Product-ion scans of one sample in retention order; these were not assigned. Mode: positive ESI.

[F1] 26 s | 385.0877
pico 209.056 intens. 999
pico 251.065 intens. 302
pico 208.060 intens. 184
pico 269.075 intens. 150
pico 295.092 intens. 120
pico 210.058 intens. 103
pico 250.070 intens. 97
pico 249.087 intens. 86
pico 206.085 intens. 86
pico 222.075 intens. 78
pico 268.084 intens. 71
pico 223.073 intens. 64
pico 224.093 intens. 53
pico 365.143 intens. 53

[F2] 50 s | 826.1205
pico 622.029 intens. 999
pico 188.070 intens. 324
pico 623.031 intens. 112
pico 205.098 intens. 90
pico 189.074 intens. 35

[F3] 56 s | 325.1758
pico 137.059 intens. 999
pico 130.064 intens. 274
pico 166.062 intens. 271
pico 138.063 intens. 229
pico 195.087 intens. 191
pico 130.090 intens. 173
pico 120.055 intens. 152
pico 84.080 intens. 149
pico 165.078 intens. 133
pico 167.094 intens. 132
pico 112.073 intens. 130
pico 276.059 intens. 95
pico 240.046 intens. 90
pico 111.075 intens. 86

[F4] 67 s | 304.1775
pico 245.128 intens. 999
pico 217.133 intens. 867
pico 200.108 intens. 446
pico 120.080 intens. 290
pico 246.129 intens. 261
pico 304.174 intens. 163
pico 215.081 intens. 160
pico 98.059 intens. 148
pico 176.088 intens. 120
pico 247.134 intens. 112
pico 213.099 intens. 108
pico 172.110 intens. 107
pico 130.063 intens. 101
pico 131.073 intens. 98

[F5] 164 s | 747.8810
pico 747.881 intens. 999
pico 741.459 intens. 619
pico 240.096 intens. 419
pico 497.199 intens. 328
pico 258.111 intens. 297
pico 368.159 intens. 273
pico 241.081 intens. 209
pico 369.157 intens. 198
pico 402.282 intens. 189
pico 613.361 intens. 181
pico 531.327 intens. 151
pico 129.065 intens. 131
pico 480.176 intens. 128
pico 352.114 intens. 115

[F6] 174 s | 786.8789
pico 200.140 intens. 999
pico 356.188 intens. 303
pico 231.172 intens. 229
pico 315.128 intens. 206
pico 228.134 intens. 186
pico 671.806 intens. 175
pico 786.883 intens. 174
pico 129.104 intens. 148
pico 126.060 intens. 147
pico 412.149 intens. 146
pico 728.828 intens. 145
pico 663.279 intens. 136
pico 384.168 intens. 132
pico 541.185 intens. 131

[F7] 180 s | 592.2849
pico 136.075 intens. 999
pico 244.163 intens. 701
pico 120.081 intens. 444
pico 223.107 intens. 270
pico 558.287 intens. 259
pico 189.085 intens. 237
pico 226.154 intens. 165
pico 199.067 intens. 161
pico 219.152 intens. 157
pico 245.167 intens. 155
pico 215.102 intens. 151
pico 283.143 intens. 146
pico 129.103 intens. 141
pico 159.077 intens. 138

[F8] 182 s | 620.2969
pico 540.005 intens. 999
pico 477.989 intens. 399
pico 558.013 intens. 334
pico 475.992 intens. 221
pico 455.987 intens. 205
pico 393.970 intens. 180
pico 415.972 intens. 137
pico 413.977 intens. 123
pico 351.959 intens. 110
pico 331.952 intens. 91
pico 541.005 intens. 82
pico 289.944 intens. 65
pico 457.982 intens. 59
pico 329.954 intens. 52

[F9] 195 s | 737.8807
pico 354.168 intens. 999
pico 230.115 intens. 931
pico 258.110 intens. 713
pico 425.207 intens. 644
pico 371.192 intens. 559
pico 442.227 intens. 453
pico 729.377 intens. 402
pico 353.181 intens. 369
pico 737.888 intens. 337
pico 240.098 intens. 317
pico 424.222 intens. 294
pico 258.143 intens. 290
pico 212.103 intens. 290
pico 728.872 intens. 287

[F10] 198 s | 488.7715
pico 120.082 intens. 999
pico 373.209 intens. 990
pico 199.107 intens. 455
pico 227.105 intens. 391
pico 233.164 intens. 347
pico 277.117 intens. 310
pico 258.143 intens. 296
pico 215.140 intens. 270
pico 276.155 intens. 250
pico 249.123 intens. 246
pico 474.259 intens. 243
pico 374.211 intens. 229
pico 197.126 intens. 144
pico 121.084 intens. 135

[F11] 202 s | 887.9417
pico 339.165 intens. 999
pico 468.206 intens. 728
pico 200.138 intens. 670
pico 887.944 intens. 659
pico 228.135 intens. 515
pico 669.356 intens. 500
pico 485.234 intens. 494
pico 816.419 intens. 461
pico 878.432 intens. 443
pico 581.298 intens. 427
pico 356.192 intens. 406
pico 878.923 intens. 365
pico 258.106 intens. 357
pico 598.317 intens. 331

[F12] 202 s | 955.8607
pico 845.353 intens. 999
pico 846.358 intens. 415
pico 955.861 intens. 307
pico 671.251 intens. 223
pico 136.077 intens. 180
pico 120.083 intens. 110
pico 622.023 intens. 110
pico 175.107 intens. 108
pico 254.047 intens. 107
pico 848.353 intens. 104
pico 434.732 intens. 98
pico 431.116 intens. 97
pico 84.083 intens. 95
pico 385.121 intens. 94

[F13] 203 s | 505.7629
pico 120.080 intens. 999
pico 373.208 intens. 330
pico 267.147 intens. 192
pico 227.102 intens. 187
pico 215.139 intens. 168
pico 199.107 intens. 166
pico 258.145 intens. 145
pico 147.113 intens. 144
pico 249.121 intens. 137
pico 121.083 intens. 117
pico 277.117 intens. 115
pico 197.127 intens. 95
pico 276.152 intens. 94
pico 374.211 intens. 76

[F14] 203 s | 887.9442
pico 468.209 intens. 999
pico 887.950 intens. 972
pico 669.347 intens. 946
pico 228.135 intens. 810
pico 258.107 intens. 764
pico 403.231 intens. 764
pico 200.138 intens. 715
pico 339.164 intens. 686
pico 816.427 intens. 683
pico 845.349 intens. 681
pico 467.222 intens. 652
pico 182.124 intens. 613
pico 442.238 intens. 576
pico 726.262 intens. 576

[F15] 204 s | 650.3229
pico 321.144 intens. 999
pico 303.134 intens. 819
pico 322.147 intens. 172
pico 261.123 intens. 152
pico 319.128 intens. 143
pico 304.133 intens. 115
pico 157.132 intens. 81
pico 287.141 intens. 71
pico 201.121 intens. 56
pico 190.048 intens. 52
pico 273.119 intens. 50
pico 110.068 intens. 50
pico 275.133 intens. 49
pico 140.068 intens. 47

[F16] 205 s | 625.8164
pico 623.032 intens. 999
pico 187.143 intens. 456
pico 622.030 intens. 322
pico 624.035 intens. 223
pico 541.012 intens. 97
pico 540.006 intens. 60
pico 215.138 intens. 57
pico 226.118 intens. 55
pico 188.148 intens. 50
pico 129.102 intens. 47
pico 490.263 intens. 46
pico 559.023 intens. 38
pico 477.990 intens. 37
pico 419.140 intens. 37

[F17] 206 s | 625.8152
pico 623.031 intens. 999
pico 622.031 intens. 274
pico 624.036 intens. 224
pico 541.012 intens. 100
pico 540.003 intens. 71
pico 187.143 intens. 62
pico 331.950 intens. 39
pico 478.992 intens. 39
pico 477.989 intens. 38
pico 475.999 intens. 38
pico 559.017 intens. 36

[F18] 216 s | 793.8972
pico 283.144 intens. 999
pico 311.138 intens. 625
pico 136.075 intens. 590
pico 120.081 intens. 377
pico 424.217 intens. 280
pico 284.148 intens. 235
pico 312.140 intens. 212
pico 639.330 intens. 175
pico 233.163 intens. 161
pico 260.198 intens. 156
pico 277.153 intens. 149
pico 249.160 intens. 148
pico 230.110 intens. 121
pico 241.082 intens. 110

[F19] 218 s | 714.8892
pico 233.163 intens. 999
pico 390.202 intens. 959
pico 261.158 intens. 938
pico 120.081 intens. 454
pico 226.120 intens. 441
pico 277.124 intens. 360
pico 357.213 intens. 354
pico 469.245 intens. 297
pico 215.138 intens. 291
pico 129.101 intens. 268
pico 326.167 intens. 258
pico 355.198 intens. 219
pico 243.136 intens. 205
pico 340.187 intens. 195

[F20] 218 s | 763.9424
pico 214.155 intens. 999
pico 242.148 intens. 665
pico 197.128 intens. 581
pico 244.166 intens. 345
pico 201.123 intens. 317
pico 754.932 intens. 314
pico 755.441 intens. 283
pico 331.196 intens. 256
pico 425.238 intens. 208
pico 407.234 intens. 203
pico 763.943 intens. 201
pico 341.211 intens. 192
pico 523.321 intens. 172
pico 196.144 intens. 166

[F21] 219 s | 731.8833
pico 267.149 intens. 999
pico 295.144 intens. 622
pico 120.080 intens. 528
pico 424.186 intens. 410
pico 277.117 intens. 301
pico 355.197 intens. 246
pico 226.119 intens. 235
pico 357.213 intens. 220
pico 215.139 intens. 211
pico 268.153 intens. 194
pico 469.238 intens. 164
pico 471.257 intens. 135
pico 227.104 intens. 128
pico 425.190 intens. 122

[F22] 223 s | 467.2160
pico 467.216 intens. 999
pico 156.077 intens. 353
pico 215.138 intens. 119
pico 110.072 intens. 97
pico 246.050 intens. 96
pico 332.028 intens. 94
pico 160.070 intens. 91
pico 206.076 intens. 86
pico 157.100 intens. 80
pico 120.081 intens. 77
pico 245.080 intens. 76
pico 259.093 intens. 76
pico 285.130 intens. 73
pico 147.114 intens. 70

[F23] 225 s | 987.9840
pico 173.128 intens. 999
pico 272.172 intens. 971
pico 201.124 intens. 958
pico 987.980 intens. 600
pico 646.294 intens. 465
pico 175.119 intens. 329
pico 888.444 intens. 293
pico 273.171 intens. 231
pico 759.369 intens. 223
pico 531.273 intens. 208
pico 403.220 intens. 182
pico 979.481 intens. 160
pico 331.117 intens. 157
pico 532.285 intens. 152

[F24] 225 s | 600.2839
pico 114.055 intens. 999
pico 502.316 intens. 519
pico 503.318 intens. 111
pico 114.082 intens. 77
pico 129.101 intens. 69
pico 130.050 intens. 51
pico 84.084 intens. 49
pico 345.196 intens. 42
pico 120.078 intens. 41
pico 468.995 intens. 39
pico 137.047 intens. 38
pico 438.301 intens. 37
pico 213.163 intens. 36
pico 245.073 intens. 36

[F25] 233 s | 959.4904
pico 430.229 intens. 999
pico 431.233 intens. 216
pico 313.149 intens. 179
pico 246.144 intens. 177
pico 295.139 intens. 153
pico 375.202 intens. 133
pico 229.118 intens. 112
pico 216.096 intens. 103
pico 413.205 intens. 77
pico 543.315 intens. 70
pico 262.118 intens. 68
pico 544.316 intens. 52
pico 316.148 intens. 50
pico 672.293 intens. 48

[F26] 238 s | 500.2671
pico 95.062 intens. 999
pico 112.087 intens. 850
pico 254.105 intens. 687
pico 466.338 intens. 626
pico 484.359 intens. 577
pico 256.158 intens. 563
pico 255.137 intens. 511
pico 86.097 intens. 508
pico 122.060 intens. 505
pico 321.141 intens. 464
pico 419.255 intens. 428
pico 357.142 intens. 414
pico 199.100 intens. 400
pico 201.126 intens. 395

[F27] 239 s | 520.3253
pico 114.055 intens. 999
pico 520.325 intens. 290
pico 474.322 intens. 132
pico 424.285 intens. 76
pico 115.063 intens. 68
pico 475.328 intens. 51
pico 120.081 intens. 50
pico 431.325 intens. 41
pico 125.072 intens. 37
pico 156.072 intens. 37
pico 503.339 intens. 37
pico 130.065 intens. 37
pico 359.147 intens. 37
pico 250.156 intens. 35

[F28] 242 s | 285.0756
pico 269.056 intens. 999
pico 285.077 intens. 707
pico 270.052 intens. 668
pico 213.064 intens. 563
pico 196.037 intens. 246
pico 229.086 intens. 167
pico 225.055 intens. 164
pico 242.058 intens. 163
pico 271.058 intens. 142
pico 214.064 intens. 136
pico 223.050 intens. 128
pico 241.056 intens. 109
pico 230.086 intens. 83
pico 141.069 intens. 75

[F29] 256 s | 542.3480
pico 542.346 intens. 999
pico 540.329 intens. 28
pico 331.138 intens. 21
pico 400.164 intens. 21
pico 159.086 intens. 18
pico 90.054 intens. 18
pico 282.089 intens. 18
pico 276.136 intens. 17
pico 211.144 intens. 16
pico 351.013 intens. 16
pico 437.222 intens. 15
pico 172.110 intens. 15
pico 213.104 intens. 15
pico 170.081 intens. 15

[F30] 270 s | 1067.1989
pico 351.202 intens. 999
pico 1011.481 intens. 771
pico 506.745 intens. 604
pico 323.207 intens. 552
pico 197.132 intens. 480
pico 912.415 intens. 468
pico 352.203 intens. 459
pico 1012.489 intens. 440
pico 203.139 intens. 389
pico 169.131 intens. 339
pico 456.714 intens. 328
pico 498.326 intens. 323
pico 799.327 intens. 301
pico 296.195 intens. 294

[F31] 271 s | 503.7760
pico 371.258 intens. 999
pico 114.055 intens. 467
pico 372.266 intens. 270
pico 353.246 intens. 240
pico 201.122 intens. 231
pico 185.132 intens. 149
pico 173.130 intens. 136
pico 229.158 intens. 134
pico 199.151 intens. 127
pico 191.112 intens. 119
pico 335.236 intens. 119
pico 159.115 intens. 115
pico 231.137 intens. 110
pico 215.140 intens. 107

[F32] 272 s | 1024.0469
pico 801.452 intens. 999
pico 413.275 intens. 977
pico 197.128 intens. 608
pico 802.454 intens. 452
pico 296.198 intens. 387
pico 169.133 intens. 370
pico 914.536 intens. 269
pico 389.177 intens. 260
pico 886.418 intens. 234
pico 217.154 intens. 221
pico 361.187 intens. 209
pico 585.311 intens. 196
pico 226.119 intens. 179
pico 915.542 intens. 154

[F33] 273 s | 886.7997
pico 344.145 intens. 999
pico 201.123 intens. 740
pico 229.118 intens. 519
pico 729.367 intens. 464
pico 457.229 intens. 250
pico 730.370 intens. 176
pico 429.232 intens. 170
pico 345.150 intens. 157
pico 604.296 intens. 141
pico 261.160 intens. 121
pico 235.120 intens. 112
pico 233.163 intens. 100
pico 842.461 intens. 96
pico 348.186 intens. 93

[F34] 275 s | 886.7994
pico 344.145 intens. 999
pico 201.121 intens. 539
pico 229.119 intens. 519
pico 729.372 intens. 282
pico 457.226 intens. 267
pico 389.167 intens. 158
pico 136.076 intens. 151
pico 233.163 intens. 149
pico 376.186 intens. 135
pico 345.143 intens. 134
pico 429.235 intens. 129
pico 129.103 intens. 125
pico 730.362 intens. 125
pico 230.118 intens. 119

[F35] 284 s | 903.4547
pico 344.143 intens. 999
pico 201.123 intens. 654
pico 229.118 intens. 477
pico 729.369 intens. 426
pico 443.211 intens. 411
pico 345.147 intens. 260
pico 590.282 intens. 234
pico 495.258 intens. 181
pico 120.082 intens. 161
pico 187.108 intens. 136
pico 215.104 intens. 118
pico 730.365 intens. 111
pico 261.160 intens. 109
pico 235.116 intens. 101

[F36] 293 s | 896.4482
pico 136.074 intens. 999
pico 864.406 intens. 740
pico 625.293 intens. 661
pico 217.118 intens. 561
pico 763.361 intens. 503
pico 626.296 intens. 500
pico 682.335 intens. 476
pico 773.891 intens. 367
pico 681.832 intens. 336
pico 774.393 intens. 333
pico 201.124 intens. 313
pico 547.279 intens. 310
pico 774.895 intens. 279
pico 865.413 intens. 265

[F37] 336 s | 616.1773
pico 616.176 intens. 999
pico 557.162 intens. 519
pico 558.167 intens. 164
pico 614.180 intens. 85
pico 555.169 intens. 43
pico 498.152 intens. 31
pico 559.165 intens. 26

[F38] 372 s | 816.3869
pico 816.383 intens. 999
pico 377.034 intens. 685
pico 359.022 intens. 369
pico 315.033 intens. 144
pico 361.039 intens. 126
pico 378.037 intens. 119
pico 257.025 intens. 102
pico 695.375 intens. 101
pico 205.194 intens. 98
pico 331.026 intens. 98
pico 360.026 intens. 84
pico 136.074 intens. 81
pico 439.358 intens. 78
pico 120.081 intens. 78

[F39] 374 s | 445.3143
pico 398.305 intens. 999
pico 173.059 intens. 443
pico 164.071 intens. 378
pico 399.308 intens. 339
pico 445.313 intens. 263
pico 161.060 intens. 252
pico 193.050 intens. 200
pico 149.062 intens. 140
pico 146.060 intens. 131
pico 175.076 intens. 130
pico 162.054 intens. 129
pico 152.069 intens. 117
pico 189.090 intens. 117
pico 400.314 intens. 110

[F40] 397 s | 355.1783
pico 337.205 intens. 999
pico 335.169 intens. 393
pico 333.151 intens. 376
pico 174.991 intens. 320
pico 310.308 intens. 302
pico 319.190 intens. 253
pico 353.178 intens. 242
pico 338.209 intens. 217
pico 331.133 intens. 194
pico 116.985 intens. 192
pico 134.995 intens. 184
pico 189.007 intens. 177
pico 131.002 intens. 163
pico 158.995 intens. 147

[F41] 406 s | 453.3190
pico 453.320 intens. 999
pico 115.035 intens. 166
pico 201.165 intens. 87
pico 145.101 intens. 68
pico 205.124 intens. 65
pico 111.045 intens. 57
pico 377.327 intens. 54
pico 161.134 intens. 51
pico 317.251 intens. 50
pico 149.032 intens. 49
pico 302.069 intens. 49
pico 234.014 intens. 46
pico 287.231 intens. 46
pico 351.220 intens. 46

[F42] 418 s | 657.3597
pico 207.005 intens. 999
pico 317.064 intens. 525
pico 173.021 intens. 385
pico 243.024 intens. 370
pico 98.983 intens. 362
pico 225.016 intens. 324
pico 109.029 intens. 305
pico 281.042 intens. 300
pico 127.039 intens. 246
pico 183.005 intens. 219
pico 155.010 intens. 170
pico 171.005 intens. 140
pico 245.038 intens. 136
pico 208.007 intens. 77

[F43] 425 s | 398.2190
pico 355.192 intens. 999
pico 189.004 intens. 893
pico 335.164 intens. 615
pico 337.179 intens. 591
pico 185.009 intens. 538
pico 174.989 intens. 530
pico 203.020 intens. 454
pico 170.993 intens. 435
pico 199.027 intens. 432
pico 350.342 intens. 390
pico 353.179 intens. 350
pico 356.194 intens. 313
pico 190.999 intens. 274
pico 195.066 intens. 264

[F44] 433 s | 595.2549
pico 551.263 intens. 999
pico 552.267 intens. 333
pico 553.267 intens. 128
pico 533.255 intens. 52
pico 477.256 intens. 47

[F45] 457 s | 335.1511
pico 140.985 intens. 999
pico 189.004 intens. 800
pico 167.000 intens. 776
pico 185.010 intens. 774
pico 174.988 intens. 558
pico 153.990 intens. 555
pico 149.012 intens. 552
pico 142.982 intens. 512
pico 154.998 intens. 440
pico 177.020 intens. 424
pico 317.178 intens. 384
pico 131.002 intens. 377
pico 170.993 intens. 366
pico 191.004 intens. 332

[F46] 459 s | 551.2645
pico 551.266 intens. 999
pico 509.253 intens. 136
pico 523.274 intens. 93
pico 524.283 intens. 59
pico 508.239 intens. 52
pico 477.234 intens. 51
pico 463.210 intens. 51
pico 510.258 intens. 43
pico 451.252 intens. 38
pico 435.223 intens. 38
pico 409.249 intens. 31
pico 436.233 intens. 27
pico 481.229 intens. 27
pico 224.110 intens. 26

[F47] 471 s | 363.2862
pico 166.999 intens. 999
pico 140.985 intens. 797
pico 185.013 intens. 729
pico 189.005 intens. 603
pico 153.992 intens. 600
pico 183.029 intens. 597
pico 142.979 intens. 586
pico 191.001 intens. 582
pico 157.015 intens. 557
pico 168.993 intens. 550
pico 142.998 intens. 509
pico 177.019 intens. 488
pico 131.000 intens. 459
pico 174.991 intens. 436

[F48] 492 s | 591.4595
pico 591.457 intens. 999
pico 293.208 intens. 224
pico 533.254 intens. 111
pico 321.245 intens. 72
pico 188.069 intens. 56
pico 294.206 intens. 47
pico 127.006 intens. 46
pico 352.709 intens. 42
pico 360.871 intens. 39
pico 189.162 intens. 39
pico 445.310 intens. 38
pico 564.249 intens. 37
pico 570.515 intens. 37
pico 190.992 intens. 37

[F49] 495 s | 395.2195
pico 174.989 intens. 999
pico 189.005 intens. 863
pico 173.010 intens. 365
pico 170.995 intens. 330
pico 148.962 intens. 296
pico 177.004 intens. 291
pico 176.985 intens. 263
pico 145.015 intens. 223
pico 156.978 intens. 211
pico 185.011 intens. 207
pico 203.021 intens. 197
pico 116.972 intens. 185
pico 195.068 intens. 170
pico 143.001 intens. 169

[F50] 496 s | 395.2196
pico 189.006 intens. 999
pico 174.990 intens. 751
pico 173.010 intens. 402
pico 176.987 intens. 397
pico 177.002 intens. 373
pico 116.983 intens. 328
pico 170.995 intens. 294
pico 143.000 intens. 288
pico 199.026 intens. 273
pico 131.000 intens. 259
pico 203.020 intens. 237
pico 148.962 intens. 217
pico 157.015 intens. 205
pico 145.017 intens. 205

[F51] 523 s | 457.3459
pico 298.255 intens. 999
pico 457.342 intens. 182
pico 281.227 intens. 170
pico 240.267 intens. 167
pico 299.258 intens. 157
pico 116.053 intens. 150
pico 411.345 intens. 97
pico 255.212 intens. 73
pico 172.073 intens. 64
pico 140.104 intens. 53
pico 99.027 intens. 53
pico 300.263 intens. 52
pico 354.339 intens. 50
pico 355.337 intens. 48

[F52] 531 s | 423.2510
pico 189.006 intens. 999
pico 177.005 intens. 728
pico 174.990 intens. 482
pico 173.011 intens. 464
pico 191.006 intens. 365
pico 203.022 intens. 346
pico 181.054 intens. 329
pico 185.014 intens. 327
pico 395.228 intens. 325
pico 199.028 intens. 293
pico 169.014 intens. 266
pico 172.990 intens. 264
pico 116.982 intens. 260
pico 183.040 intens. 227

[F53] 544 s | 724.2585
pico 683.232 intens. 999
pico 685.234 intens. 442
pico 684.235 intens. 336
pico 686.232 intens. 106
pico 667.200 intens. 77
pico 101.071 intens. 74
pico 669.200 intens. 39
pico 433.118 intens. 39

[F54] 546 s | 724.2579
pico 683.231 intens. 999
pico 684.235 intens. 201
pico 685.226 intens. 168
pico 184.077 intens. 129
pico 370.211 intens. 76
pico 402.737 intens. 75
pico 701.225 intens. 75
pico 446.702 intens. 70
pico 251.058 intens. 68
pico 240.000 intens. 66
pico 313.275 intens. 63
pico 502.715 intens. 62
pico 669.190 intens. 61
pico 163.113 intens. 60

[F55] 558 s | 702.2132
pico 355.069 intens. 999
pico 223.062 intens. 739
pico 299.062 intens. 630
pico 356.071 intens. 415
pico 285.010 intens. 414
pico 225.042 intens. 342
pico 359.029 intens. 330
pico 360.029 intens. 290
pico 429.091 intens. 206
pico 303.023 intens. 205
pico 167.055 intens. 192
pico 357.065 intens. 187
pico 371.102 intens. 161
pico 341.019 intens. 157

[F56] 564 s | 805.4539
pico 299.138 intens. 999
pico 501.305 intens. 194
pico 300.146 intens. 178
pico 489.309 intens. 127
pico 787.448 intens. 101
pico 803.560 intens. 88
pico 345.183 intens. 67
pico 297.119 intens. 65
pico 184.072 intens. 63
pico 636.436 intens. 63
pico 247.162 intens. 62
pico 659.573 intens. 56
pico 203.099 intens. 56
pico 788.449 intens. 54

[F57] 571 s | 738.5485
pico 738.547 intens. 999
pico 184.075 intens. 115
pico 185.072 intens. 38
pico 205.055 intens. 25
pico 226.012 intens. 24
pico 126.056 intens. 23
pico 484.325 intens. 23
pico 615.415 intens. 23
pico 468.207 intens. 22
pico 568.271 intens. 21
pico 164.918 intens. 19
pico 327.989 intens. 19
pico 736.573 intens. 19
pico 358.817 intens. 19

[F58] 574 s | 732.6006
pico 184.074 intens. 999
pico 552.535 intens. 574
pico 553.544 intens. 243
pico 284.297 intens. 216
pico 570.542 intens. 207
pico 534.525 intens. 177
pico 571.561 intens. 94
pico 535.524 intens. 78
pico 185.080 intens. 76
pico 285.299 intens. 69
pico 266.283 intens. 66
pico 298.307 intens. 47
pico 125.001 intens. 39
pico 554.548 intens. 38

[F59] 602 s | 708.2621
pico 667.238 intens. 999
pico 669.234 intens. 439
pico 668.239 intens. 371
pico 670.239 intens. 138
pico 651.201 intens. 96
pico 685.249 intens. 91
pico 671.221 intens. 70
pico 708.266 intens. 63
pico 433.120 intens. 52
pico 667.745 intens. 50
pico 687.257 intens. 49
pico 333.068 intens. 41
pico 652.198 intens. 37
pico 317.039 intens. 34

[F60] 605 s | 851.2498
pico 355.071 intens. 999
pico 299.063 intens. 464
pico 356.069 intens. 410
pico 359.028 intens. 331
pico 357.067 intens. 320
pico 371.100 intens. 307
pico 429.089 intens. 187
pico 223.064 intens. 185
pico 285.009 intens. 158
pico 374.078 intens. 151
pico 445.115 intens. 137
pico 281.054 intens. 129
pico 225.043 intens. 125
pico 372.106 intens. 117

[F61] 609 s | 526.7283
pico 264.270 intens. 999
pico 190.906 intens. 646
pico 162.055 intens. 330
pico 161.132 intens. 328
pico 209.968 intens. 251
pico 311.144 intens. 249
pico 264.215 intens. 246
pico 162.975 intens. 244
pico 193.101 intens. 236
pico 524.185 intens. 234
pico 90.970 intens. 231
pico 132.991 intens. 231
pico 206.879 intens. 229
pico 365.149 intens. 226

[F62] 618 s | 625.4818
pico 622.030 intens. 999
pico 623.032 intens. 639
pico 625.480 intens. 526
pico 540.009 intens. 149
pico 541.010 intens. 129
pico 558.016 intens. 110
pico 477.990 intens. 107
pico 393.973 intens. 64
pico 331.953 intens. 51
pico 457.981 intens. 41
pico 475.988 intens. 41
pico 621.966 intens. 36
pico 415.963 intens. 32

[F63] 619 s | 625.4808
pico 622.029 intens. 999
pico 623.031 intens. 595
pico 540.008 intens. 212
pico 541.013 intens. 114
pico 558.014 intens. 72
pico 475.992 intens. 71
pico 455.987 intens. 43
pico 477.986 intens. 37
pico 331.948 intens. 36
pico 391.971 intens. 34

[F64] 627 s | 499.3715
pico 133.024 intens. 999
pico 499.376 intens. 705
pico 411.314 intens. 169
pico 213.146 intens. 92
pico 111.048 intens. 86
pico 164.108 intens. 80
pico 412.319 intens. 80
pico 151.037 intens. 75
pico 412.290 intens. 71
pico 134.024 intens. 69
pico 172.017 intens. 69
pico 174.998 intens. 69
pico 257.039 intens. 68
pico 190.048 intens. 61

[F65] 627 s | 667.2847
pico 499.373 intens. 999
pico 133.022 intens. 492
pico 500.376 intens. 436
pico 599.281 intens. 75
pico 194.093 intens. 66
pico 222.927 intens. 66
pico 411.335 intens. 66
pico 89.061 intens. 65
pico 216.930 intens. 62
pico 162.905 intens. 61
pico 165.130 intens. 61
pico 501.387 intens. 61
pico 215.189 intens. 59
pico 167.097 intens. 46

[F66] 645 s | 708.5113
pico 551.329 intens. 999
pico 495.266 intens. 851
pico 607.392 intens. 746
pico 663.452 intens. 501
pico 552.332 intens. 380
pico 608.396 intens. 261
pico 496.269 intens. 173
pico 664.467 intens. 141
pico 439.198 intens. 128
pico 706.146 intens. 79
pico 665.458 intens. 70
pico 553.343 intens. 62
pico 497.276 intens. 58
pico 706.812 intens. 50

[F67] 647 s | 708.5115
pico 551.331 intens. 999
pico 607.389 intens. 717
pico 495.265 intens. 599
pico 663.451 intens. 358
pico 496.271 intens. 279
pico 608.398 intens. 267
pico 439.206 intens. 225
pico 552.329 intens. 220
pico 664.453 intens. 197
pico 706.488 intens. 92
pico 609.385 intens. 63
pico 665.462 intens. 55
pico 344.965 intens. 49
pico 338.935 intens. 39

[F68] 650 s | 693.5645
pico 693.563 intens. 999
pico 227.075 intens. 33
pico 250.851 intens. 28
pico 109.103 intens. 25
pico 323.051 intens. 24
pico 353.259 intens. 23
pico 279.899 intens. 21
pico 192.901 intens. 20
pico 359.041 intens. 20
pico 583.916 intens. 19

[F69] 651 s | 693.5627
pico 693.563 intens. 999
pico 353.265 intens. 224
pico 190.904 intens. 94
pico 289.914 intens. 80
pico 115.036 intens. 78
pico 207.097 intens. 74
pico 270.024 intens. 67
pico 295.973 intens. 62
pico 337.119 intens. 61
pico 444.219 intens. 61
pico 490.048 intens. 59
pico 655.039 intens. 59
pico 438.945 intens. 57
pico 354.822 intens. 55

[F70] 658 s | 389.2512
pico 389.249 intens. 999
pico 387.241 intens. 185
pico 149.134 intens. 78
pico 191.025 intens. 58
pico 124.089 intens. 53
pico 331.206 intens. 53
pico 250.136 intens. 47

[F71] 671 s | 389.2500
pico 389.252 intens. 999
pico 387.230 intens. 162
pico 387.279 intens. 108
pico 121.038 intens. 76
pico 183.091 intens. 71
pico 165.100 intens. 66
pico 215.022 intens. 66
pico 257.129 intens. 58
pico 149.023 intens. 56
pico 160.035 intens. 56
pico 205.085 intens. 55

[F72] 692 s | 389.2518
pico 389.252 intens. 999
pico 387.274 intens. 181
pico 387.233 intens. 94
pico 145.082 intens. 83
pico 176.071 intens. 80
pico 331.092 intens. 75
pico 193.998 intens. 74
pico 155.037 intens. 72
pico 281.106 intens. 69
pico 257.001 intens. 67
pico 334.203 intens. 66
pico 236.065 intens. 63
pico 162.056 intens. 52

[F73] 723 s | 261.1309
pico 261.132 intens. 999
pico 179.104 intens. 121
pico 133.070 intens. 89
pico 164.100 intens. 79
pico 80.062 intens. 75
pico 175.036 intens. 73
pico 201.107 intens. 68
pico 259.220 intens. 52

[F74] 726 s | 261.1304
pico 261.130 intens. 999
pico 189.087 intens. 115
pico 161.096 intens. 110
pico 203.149 intens. 57
pico 202.169 intens. 55
pico 201.137 intens. 54
pico 135.055 intens. 50
pico 91.058 intens. 49
pico 202.132 intens. 48
pico 179.107 intens. 45
pico 109.077 intens. 44
pico 201.082 intens. 39
pico 164.103 intens. 37
pico 213.143 intens. 37

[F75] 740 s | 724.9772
pico 701.960 intens. 999
pico 703.960 intens. 421
pico 683.953 intens. 274
pico 711.956 intens. 172
pico 702.962 intens. 157
pico 681.953 intens. 107
pico 582.018 intens. 104
pico 602.023 intens. 100
pico 663.945 intens. 74
pico 713.964 intens. 55
pico 685.973 intens. 52
pico 724.981 intens. 43
pico 637.943 intens. 41
pico 712.957 intens. 40

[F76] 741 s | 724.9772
pico 701.961 intens. 999
pico 703.959 intens. 437
pico 683.953 intens. 259
pico 702.963 intens. 157
pico 681.950 intens. 135
pico 711.957 intens. 103
pico 685.954 intens. 82
pico 713.958 intens. 75
pico 582.014 intens. 73
pico 602.023 intens. 61
pico 637.946 intens. 57
pico 724.979 intens. 52
pico 704.960 intens. 40
pico 663.944 intens. 34

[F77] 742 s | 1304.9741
pico 701.961 intens. 999
pico 703.962 intens. 445
pico 1304.968 intens. 246
pico 683.947 intens. 246
pico 711.958 intens. 180
pico 702.965 intens. 105
pico 685.950 intens. 79
pico 713.952 intens. 78
pico 704.963 intens. 57
pico 681.945 intens. 38

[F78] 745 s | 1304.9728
pico 701.960 intens. 999
pico 703.960 intens. 415
pico 1304.969 intens. 189
pico 683.957 intens. 176
pico 702.962 intens. 148
pico 711.960 intens. 91
pico 685.956 intens. 63
pico 704.959 intens. 44
pico 602.035 intens. 39
pico 713.952 intens. 36

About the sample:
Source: Mus musculus
Instrument: impact
Extract: methanol-water (1:1)
Health: healthy
Method: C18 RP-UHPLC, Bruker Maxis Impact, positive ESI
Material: caecum tissue
Study: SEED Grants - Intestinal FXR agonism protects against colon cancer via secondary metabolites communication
